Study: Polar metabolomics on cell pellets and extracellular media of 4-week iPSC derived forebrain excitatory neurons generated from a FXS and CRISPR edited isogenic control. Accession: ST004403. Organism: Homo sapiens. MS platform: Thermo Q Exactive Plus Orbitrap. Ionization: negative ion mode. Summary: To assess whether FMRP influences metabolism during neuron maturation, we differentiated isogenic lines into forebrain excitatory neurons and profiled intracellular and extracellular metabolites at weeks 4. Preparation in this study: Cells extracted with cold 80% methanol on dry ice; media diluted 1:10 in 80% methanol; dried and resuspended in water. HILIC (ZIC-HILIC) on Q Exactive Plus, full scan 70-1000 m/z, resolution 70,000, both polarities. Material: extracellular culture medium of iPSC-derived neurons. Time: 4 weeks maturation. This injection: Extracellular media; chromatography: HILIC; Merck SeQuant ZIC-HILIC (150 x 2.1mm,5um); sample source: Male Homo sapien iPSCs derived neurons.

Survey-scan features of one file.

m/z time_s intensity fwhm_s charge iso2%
228.921 638 1.1e5 5 - -
238.901 638 9.7e4 6 - -
389.986 638 8.7e4 8 - -
312.008 638 2.1e5 17 - -
138.970 639 3.5e5 45 - -
194.936 639 1.6e5 6 - -
158.934 639 1.5e5 7 - -
158.126 639 8.6e4 83 - -
336.869 639 8.5e4 5 - -
238.892 640 1.1e5 5 - -
352.959 641 2.3e5 6 1 -
252.915 641 1.8e5 7 - -
97.958 642 5.7e5 6 - -
79.956 642 1.9e5 6 - -
196.931 644 3.2e5 7 - -
76.003 644 2.7e5 7 - -
117.019 644 2.4e5 10 - -
330.842 644 1.7e5 12 - -
143.035 644 1.3e5 10 - -
194.917 644 1.1e5 7 - -
128.071 644 9.9e4 117 - -
352.833 645 9.3e4 15 - -
236.884 645 2.1e5 10 - -
176.916 647 4.8e5 12 - -
195.926 647 3.5e5 12 - -
79.956 647 2.6e5 7 - -
254.894 647 1.9e5 9 - -
232.883 647 1.8e5 16 - -
314.877 647 1.7e5 12 - -
176.932 647 1.1e5 22 - -
292.895 647 1.1e5 10 - -
99.007 647 8.7e4 17 - -
314.865 648 2.8e5 12 1 28
218.905 648 2.6e5 17 - -
434.814 648 1.4e5 12 1 39
338.855 648 9.5e4 14 - -
175.936 648 9.4e4 12 - -
111.007 649 4.2e5 4 - -
336.859 651 6.8e5 15 - -
456.808 651 2.5e5 14 1 -
238.891 652 1.4e5 7 - -
136.939 652 1.1e5 23 - -
230.068 652 1.1e5 3 - -
220.084 652 8.5e4 4 - -
294.994 653 7.2e5 9 1 4
288.988 653 9.5e4 6 - -
118.941 654 6.2e5 10 - -
293.997 654 2.1e5 8 - -
336.869 654 8.6e4 7 - -
129.018 655 7.4e5 12 1 -
85.028 655 5.2e5 13 - -
158.934 655 1.8e5 12 - -
371.975 655 1.4e5 6 - -
238.901 655 1.0e5 7 - -
372.971 656 4.7e5 6 1 3
216.918 657 1.7e5 10 - -
117.019 660 2.8e5 13 - -
127.014 660 8.4e4 7 - -
176.046 661 1.6e5 9 - -
78.958 663 5.3e5 85 - -
136.961 663 9.1e4 25 - -
174.946 664 1.5e5 45 - -
216.928 664 1.1e5 52 - -
175.024 664 1.1e5 15 - -
117.020 667 2.8e5 7 - -
143.035 667 1.3e5 16 - -
164.057 667 1.1e5 7 - -
112.003 667 1.1e5 7 - -
180.041 667 1.0e5 16 - -
224.916 670 1.3e5 84 - -
208.934 670 8.8e4 17 - -
265.148 670 8.5e4 148 - -
193.035 671 2.5e5 84 - -
136.949 671 8.9e4 35 - -
176.941 676 1.0e5 41 - -
263.125 680 3.7e5 41 - -
146.071 681 7.5e5 62 - -
201.078 681 6.7e5 56 - -
117.020 681 6.6e5 6 - -
123.019 681 5.7e5 55 - -
191.057 681 5.7e5 23 - -
135.030 681 4.7e5 54 - -
183.067 681 4.7e5 54 - -
140.046 681 4.6e5 53 - -
191.093 681 3.9e5 58 - -
143.036 681 3.8e5 22 - -
212.094 681 3.8e5 58 - -
203.093 681 3.8e5 61 - -
176.046 681 3.5e5 23 - -
169.051 681 3.4e5 26 - -
241.084 681 3.4e5 4 - -
177.041 681 3.3e5 62 - -
115.014 681 3.1e5 9 - -
176.082 681 3.0e5 65 - -
219.088 681 2.9e5 22 - -
104.024 681 2.8e5 10 - -
229.084 681 2.8e5 4 - -
134.046 681 2.8e5 120 - -
176.057 681 2.7e5 62 - -
190.062 681 2.6e5 54 - -
244.084 681 2.5e5 4 - -
218.068 681 2.5e5 51 - -
170.046 681 2.3e5 54 - -
141.030 681 2.2e5 55 - -
223.074 681 2.1e5 3 - -
253.085 681 2.1e5 14 - -
251.105 681 2.1e5 5 - -
227.105 681 2.1e5 3 - -
174.041 681 2.0e5 23 - -
201.089 681 1.9e5 22 - -
93.045 681 1.9e5 61 - -
269.116 681 1.8e5 20 - -
220.084 681 1.8e5 6 - -
257.116 681 1.8e5 4 - -
76.987 681 1.7e5 9 - -
123.038 681 1.7e5 26 - -
72.992 681 1.7e5 51 - -
135.038 681 1.7e5 52 - -
168.041 681 1.7e5 58 - -
215.057 681 1.6e5 22 - -
141.020 681 1.6e5 4 - -
252.100 681 1.6e5 10 - -
221.068 681 1.6e5 4 - -
259.095 681 1.5e5 4 - -
124.014 681 1.5e5 26 - -
127.014 681 1.5e5 7 - -
227.069 681 1.5e5 12 - -
131.043 681 1.5e5 49 - -
201.041 681 1.5e5 22 - -
188.046 681 1.5e5 17 - -
285.111 681 1.5e5 3 - -
231.100 681 1.5e5 3 - -
151.070 681 1.4e5 7 - -
92.013 681 1.4e5 25 - -
106.036 681 1.4e5 13 - -
271.095 681 1.3e5 24 - -
195.067 681 1.3e5 23 - -
181.072 681 1.3e5 45 - -
107.060 681 1.3e5 39 - -
165.066 681 1.3e5 61 - -
254.105 681 1.3e5 10 - -
216.052 681 1.2e5 6 - -
194.057 681 1.2e5 22 - -
197.046 681 1.2e5 6 - -
164.057 681 1.2e5 26 - -
175.025 681 1.2e5 9 - -
176.065 681 1.2e5 9 - -
235.083 681 1.1e5 4 - -
222.078 681 1.1e5 32 - -
208.062 681 1.1e5 6 - -
192.088 681 1.1e5 9 - -
256.095 681 1.1e5 4 - -
166.025 681 1.1e5 10 - -
195.051 681 1.1e5 10 - -
270.111 681 1.1e5 3 - -
167.045 681 1.1e5 26 - -
129.045 681 1.1e5 14 - -
249.090 681 1.1e5 23 - -
209.068 681 1.1e5 6 - -
123.066 681 1.1e5 26 - -
294.112 681 9.9e4 48 - -
253.121 681 9.7e4 4 - -
122.043 681 9.7e4 12 - -
233.104 681 9.6e4 3 - -
170.072 681 9.5e4 27 - -
248.079 681 9.3e4 49 - -
262.095 681 9.0e4 3 - -
260.079 681 8.9e4 4 - -
223.083 681 8.8e4 6 - -
148.070 681 8.8e4 26 - -
83.032 681 8.7e4 7 - -
185.118 681 8.7e4 101 - -
265.085 681 8.6e4 4 - -
247.084 681 8.4e4 4 - -
179.093 681 8.4e4 7 - -
197.058 686 1.2e5 26 - -
280.096 686 1.0e5 15 - -
117.020 687 4.7e5 6 - -
146.054 687 3.4e5 58 - -
147.055 687 2.3e5 55 - -
123.030 687 2.2e5 58 - -
122.071 687 1.7e5 59 - -
144.019 687 1.6e5 23 - -
188.082 687 1.3e5 14 - -
131.060 687 1.2e5 33 - -
152.082 687 1.1e5 26 - -
129.030 687 9.8e4 26 - -
124.059 687 9.0e4 13 - -
138.019 687 8.9e4 97 - -
190.081 687 8.5e4 22 - -
80.964 689 4.7e5 168 - -
305.048 689 9.5e4 12 - -
251.042 689 9.1e4 16 - -
244.120 689 8.7e4 13 - -
232.925 690 2.0e5 155 - -
285.155 692 1.8e5 14 1 -
171.031 692 9.3e4 9 - -
171.074 692 8.4e4 17 - -
158.943 693 1.7e5 88 - -
141.020 693 8.8e4 12 - -
